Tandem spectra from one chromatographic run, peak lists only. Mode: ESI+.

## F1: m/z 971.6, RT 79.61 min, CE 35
539.3 100
677.5 86
897.6 81
675.5 71
408.3 67
335.5 60
671.2 49
693.5 43
593.5 39
679.4 36
434.9 34
525.5 28
885.6 23
583.5 20
311.3 20
479.6 18
911.1 18
487.5 18
939.6 13

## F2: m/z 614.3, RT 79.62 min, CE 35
596.4 100
555.4 90
572.2 82
573.4 63
556.6 44
570.4 42
602.3 42
597.4 40
604.7 33
595.6 32
525.2 30
578.9 28
473.2 21
279.3 21
467.7 19
605.9 18
267.2 16
523.3 15
459.5 15
562.1 15
516.4 14
428.2 13
568.2 12
303.3 12
553.2 11
563.1 11
453.4 10
216.9 10
614.0 10
585.6 10
457.5 10
241.1 9
554.3 9
385.3 9
381.4 9
465.2 9

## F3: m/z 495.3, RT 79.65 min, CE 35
477.4 100
476.4 54
184.0 45
185.1 8

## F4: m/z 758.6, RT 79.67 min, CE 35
740.3 100
677.5 59
502.9 40
670.7 40
730.4 39
449.3 35
712.0 33
487.6 33
442.3 32
381.2 25
735.4 25
652.4 23
660.4 23
533.7 23
686.6 22
229.2 21
604.4 20
383.4 19
431.3 19
281.1 19
658.1 18
640.0 17
264.9 16
742.1 16
440.5 14
653.3 13
428.9 13
679.4 12
651.6 12
255.2 12
722.4 11
570.5 11
596.7 11
249.0 11
315.1 10
529.3 10

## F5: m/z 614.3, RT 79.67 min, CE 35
555.3 100
572.2 73
553.4 46
596.5 39
597.4 37
573.2 32
595.5 30
556.3 28
605.6 20
559.5 19
523.8 19
516.3 17
569.3 17
531.1 17
397.7 16
467.5 15
578.4 14
370.1 13
455.5 12
431.6 11
341.4 11
580.5 11
441.3 11
379.4 11
524.6 10
295.2 10
533.4 10
568.4 10
538.5 10
464.3 9
382.2 9
396.3 9
331.1 9
519.4 9
283.1 8
443.8 8

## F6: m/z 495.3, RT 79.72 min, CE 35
477.4 100
184.0 28
476.4 23
185.1 8

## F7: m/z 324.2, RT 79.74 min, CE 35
268.1 100

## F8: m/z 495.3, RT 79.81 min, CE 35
477.4 100
476.4 62
184.0 42
185.1 10

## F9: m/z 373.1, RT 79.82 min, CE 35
358.1 100
343.1 33
359.1 8
312.1 7
325.1 4

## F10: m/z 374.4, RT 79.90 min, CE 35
326.4 100
356.4 50
359.2 27
344.1 11
122.0 7
338.5 6

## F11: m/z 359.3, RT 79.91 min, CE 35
341.3 100
340.6 68
344.0 16
265.2 14
251.3 11
247.3 8
323.2 8
313.2 6
342.3 6
349.9 5
263.3 5
269.2 4
314.3 4
317.6 4

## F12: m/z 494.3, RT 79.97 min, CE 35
476.4 100
184.1 35

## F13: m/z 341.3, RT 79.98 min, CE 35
325.2 100

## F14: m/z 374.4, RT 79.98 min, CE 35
326.4 100
356.4 66
359.2 17
122.0 8
344.2 6
338.4 6

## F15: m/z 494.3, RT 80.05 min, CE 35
476.3 100
184.0 33

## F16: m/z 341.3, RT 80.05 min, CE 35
325.2 100
307.3 4

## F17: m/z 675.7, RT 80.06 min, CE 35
657.4 100
631.4 24
675.8 22
666.5 21
587.9 21
379.2 20
527.0 19
273.2 19
429.1 19
325.3 17
641.5 17
329.2 17
575.0 16
513.1 16
583.5 16
629.3 15
331.2 14
639.4 14
643.6 13
305.4 12
369.2 12
579.2 12
232.0 12
285.3 12
239.2 11
602.2 11
277.2 11
473.6 10
195.3 10
477.6 10
266.2 10
648.3 9
645.4 9
441.3 9
516.3 9
293.0 9

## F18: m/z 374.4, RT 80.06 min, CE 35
326.4 100
356.4 57
359.2 11
338.3 7
122.0 7

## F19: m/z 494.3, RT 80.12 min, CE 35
476.3 100
184.0 35

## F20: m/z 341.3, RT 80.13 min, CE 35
325.2 100
307.3 5

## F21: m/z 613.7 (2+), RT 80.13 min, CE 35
555.3 100
572.1 74
596.8 51
556.3 36
481.5 36
578.4 34
532.4 34
597.8 31
572.9 30
428.3 28
607.9 26
524.1 25
559.5 23
565.6 21
349.1 20
518.2 20
586.7 20
236.2 19
222.1 19
424.4 18
269.3 17
421.1 16
216.0 16
413.3 16
335.2 16
432.9 15
587.4 14
595.7 14
326.6 13
528.4 13
537.1 12
239.2 12
955.2 12
530.5 12
594.9 12
876.9 12

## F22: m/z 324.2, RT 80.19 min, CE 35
268.1 100

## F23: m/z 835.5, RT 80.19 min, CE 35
817.6 100
761.1 81
453.2 58
309.2 51
634.9 50
347.2 44
613.4 41
676.4 40
665.2 39
729.1 34
721.2 32
603.3 31
743.6 30
757.8 27
636.2 25
254.4 24
590.6 24
524.2 23
489.6 22
555.3 21
663.6 20
353.2 19
483.3 19
775.3 19
612.7 19
331.4 18
577.1 18
355.9 18
729.7 18
308.3 18
561.1 18
474.3 17
779.0 16
459.3 16
816.6 14
441.2 14

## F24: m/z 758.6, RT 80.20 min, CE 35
740.6 100
303.3 68
700.3 61
445.3 58
740.0 57
570.2 48
544.2 40
687.5 39
237.0 38
281.0 37
713.8 36
702.3 35
612.6 35
386.0 32
627.4 31
698.2 31
328.2 31
415.3 30
543.5 28
711.9 28
354.1 28
560.8 28
628.6 25
670.6 24
319.4 23
647.2 23
721.5 22
580.5 22
387.3 20
604.5 20
261.2 19
654.6 19
298.7 18
462.5 17
260.2 16
478.4 16

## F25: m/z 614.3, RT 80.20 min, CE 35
572.3 100
596.3 92
555.4 64
434.3 46
595.4 39
517.8 39
237.3 35
556.3 34
468.6 29
459.3 27
389.6 27
579.4 26
476.7 26
423.3 26
597.2 25
578.7 24
374.2 24
407.4 23
573.4 22
496.6 22
451.8 21
306.1 20
442.5 19
564.9 19
570.1 18
225.0 17
567.9 16
284.2 15
524.1 15
551.8 15
293.2 13
568.7 11
421.5 11
338.7 11
540.5 11
343.2 11

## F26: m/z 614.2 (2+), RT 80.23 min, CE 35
596.5 100
572.4 51
579.3 40
555.4 36
483.8 23
489.2 20
229.1 19
540.4 18
408.1 17
557.4 17
496.4 17
569.9 15
299.3 15
573.3 14
439.1 14
515.2 14
324.2 14
597.3 14
361.1 14
499.5 14
531.1 13
441.1 12
512.4 11
363.1 11
484.6 10
435.4 10
467.4 10
393.5 10
379.4 9
583.2 9
450.5 9
529.5 8
391.1 8
437.2 8
571.3 8
293.3 8

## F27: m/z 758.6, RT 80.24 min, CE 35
739.8 100
687.5 88
676.1 69
516.4 44
490.3 29
741.6 28
464.2 28
627.6 26
363.4 24
671.4 22
607.4 21
260.4 20
395.3 20
327.2 19
558.2 18
270.2 18
341.1 18
575.3 18
532.1 17
382.9 15
444.6 15
281.1 14
683.6 14
420.2 14
249.1 13
440.3 13
565.5 13
370.5 13
325.4 12
640.2 12
596.1 12
323.3 12
547.8 12
416.4 12
716.5 11
460.2 11

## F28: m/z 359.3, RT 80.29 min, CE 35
341.3 100
340.6 29
251.2 16
265.3 7
315.4 7
297.5 7
331.2 6
296.4 6
323.2 6
270.0 5
247.2 4

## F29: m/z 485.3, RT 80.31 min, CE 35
467.3 100
325.2 38
225.1 34
340.9 32
353.4 28
281.4 27
444.0 26
413.1 26
399.4 25
427.5 24
397.4 22
235.1 22
369.2 21
466.3 21
295.9 20
356.0 20
223.2 20
311.0 19
186.2 16
455.3 14
476.7 14
379.1 13
255.2 12
442.2 12
336.8 12
206.1 12
453.3 11
421.1 11
367.1 11
323.3 11
259.2 10
425.3 10
229.1 10
291.2 9
431.6 9
409.4 8

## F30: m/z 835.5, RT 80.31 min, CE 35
635.2 100
792.2 83
545.3 83
803.2 78
817.4 74
692.9 71
578.6 69
705.3 67
775.9 64
351.1 60
577.0 54
605.4 46
427.3 46
802.2 44
571.5 38
323.2 38
491.8 37
401.4 34
789.6 34
293.4 33
663.3 33
415.3 30
818.2 29
753.1 28
687.1 24
524.5 23
559.2 21
347.4 21
419.3 20
785.3 19
489.6 18
505.0 18
801.3 17
607.4 17
437.7 16
367.5 16

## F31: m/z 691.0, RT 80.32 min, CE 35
672.0 100
673.5 57
631.6 56
656.3 45
654.7 39
672.7 34
573.0 27
415.3 26
662.9 26
286.0 26
586.8 25
599.5 24
351.1 24
559.4 24
603.4 20
503.7 19
533.4 19
659.3 19
499.5 18
532.7 17
447.5 17
332.7 17
675.7 17
362.2 16
591.4 16
628.3 16
524.6 16
575.5 16
281.2 15
463.2 14
528.4 14
645.3 13
616.0 12
297.0 12
642.2 12
300.6 12

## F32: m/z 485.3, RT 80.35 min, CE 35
467.5 100
466.4 33
485.4 24
267.2 19
181.1 19
397.5 18
453.4 16
310.2 15
441.2 15
339.2 13
195.2 12
440.4 12
186.0 11
383.5 11
341.3 10
385.2 9
335.2 9
325.2 9
237.3 9
393.3 8
389.4 8
236.1 8
429.4 8
439.3 8
353.3 8
421.5 8
355.3 8
337.5 7
336.8 7
411.3 7
293.0 6
426.3 6
424.5 6
461.8 6
225.4 6
396.0 6

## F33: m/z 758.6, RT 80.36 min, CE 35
749.3 100
740.2 99
741.1 74
684.2 56
758.6 54
540.9 45
471.5 42
666.3 39
411.2 36
566.2 35
586.0 34
654.7 34
680.1 34
496.3 31
464.2 31
642.6 30
249.0 29
712.7 25
565.4 24
583.1 23
476.4 23
710.4 22
526.3 22
672.3 21
670.8 21
678.1 19
610.3 18
723.1 18
256.0 17
513.5 16
725.9 16
401.5 14
624.5 14
253.7 13
365.2 12
714.6 12

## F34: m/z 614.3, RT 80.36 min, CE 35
572.2 100
596.3 88
573.3 79
555.1 61
556.3 33
425.7 26
597.2 21
494.4 20
586.3 18
341.3 17
433.3 16
529.0 13
550.3 13
333.2 13
253.3 13
579.5 12
568.0 12
355.1 11
518.6 11
552.5 11
315.0 11
411.5 11
223.2 10
419.2 10
501.0 9
477.4 8
509.0 8
353.0 8
415.5 7
309.2 7
403.3 7
539.4 7
587.3 7
292.5 7
485.2 7
251.3 7

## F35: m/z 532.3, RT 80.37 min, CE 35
514.2 100
199.2 87
497.2 59
353.2 58
515.2 54
282.2 45
494.6 36
486.4 36
272.4 35
523.4 34
432.3 33
471.4 30
417.1 29
452.2 28
451.5 25
187.2 25
444.0 25
487.3 23
483.1 23
410.9 23
323.2 22
237.1 21
515.8 21
467.3 20
431.4 19
420.0 19
398.3 19
185.2 18
229.3 18
334.4 16
215.1 16
194.1 15
489.7 14
320.1 14
279.1 14
319.2 14

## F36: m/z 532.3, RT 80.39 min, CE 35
514.1 100
514.9 76
311.3 47
515.6 36
497.1 36
471.3 35
342.4 27
509.8 27
474.4 26
428.7 25
503.7 25
443.4 20
277.3 20
472.5 19
270.1 18
511.0 18
470.5 17
458.7 17
305.3 17
476.4 16
396.1 16
335.5 16
501.2 16
457.2 15
333.4 14
240.4 13
425.7 13
268.1 12
488.7 11
253.0 11
497.9 11
151.1 11
294.2 9
191.1 9
362.4 9
485.9 8

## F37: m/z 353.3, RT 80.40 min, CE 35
261.3 100
335.2 52
243.2 31
279.2 11
317.3 7
173.1 5
187.1 4

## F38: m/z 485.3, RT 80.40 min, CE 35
466.4 100
467.3 90
339.3 83
443.7 66
193.3 65
367.4 58
425.4 51
255.1 50
443.0 50
373.1 48
281.3 47
354.6 45
457.3 42
441.6 41
263.1 41
468.2 36
397.9 35
341.2 30
295.3 29
309.0 28
411.5 27
167.0 27
387.1 26
393.3 25
186.1 25
410.2 25
237.2 25
368.0 24
297.2 23
183.9 23
325.3 23
267.2 22
423.2 22
337.1 21
453.3 21
150.8 20

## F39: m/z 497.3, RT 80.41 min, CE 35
335.3 100
479.4 45
461.3 33
351.3 29
443.3 28
261.3 20
369.4 15
478.5 12
171.2 10
327.3 10
315.3 10
303.3 9
425.3 9
387.4 9
311.0 8
291.2 8
333.2 7
317.2 7
243.1 7
301.0 7
409.3 7
173.0 7
377.3 7
321.3 6
299.3 6
309.3 6
341.1 6
271.3 6
185.0 6
187.1 6
235.3 5
283.2 5
273.3 5
159.1 5
196.9 5
437.4 5

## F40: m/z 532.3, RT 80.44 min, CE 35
514.5 100
497.0 89
470.0 73
523.2 32
493.9 26
414.1 25
184.0 24
502.6 21
431.2 21
411.2 21
449.7 20
500.4 20
339.7 20
400.4 19
235.9 19
307.6 19
415.3 18
276.1 16
209.1 15
282.4 15
321.0 14
287.0 13
393.4 13
480.4 13
419.8 13
416.4 12
201.8 12
473.8 12
193.1 11
358.2 11
472.0 11
445.3 10
516.4 10
460.4 10
515.5 9
495.0 9

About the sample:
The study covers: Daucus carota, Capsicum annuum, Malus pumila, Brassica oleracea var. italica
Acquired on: LTQ-FT (Thermo Fisher Scientific)
Sample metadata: tissue: peeled fruit; organism: Citrus unshiu; isolate: KDRI2022_SE62_KP010
Dataset: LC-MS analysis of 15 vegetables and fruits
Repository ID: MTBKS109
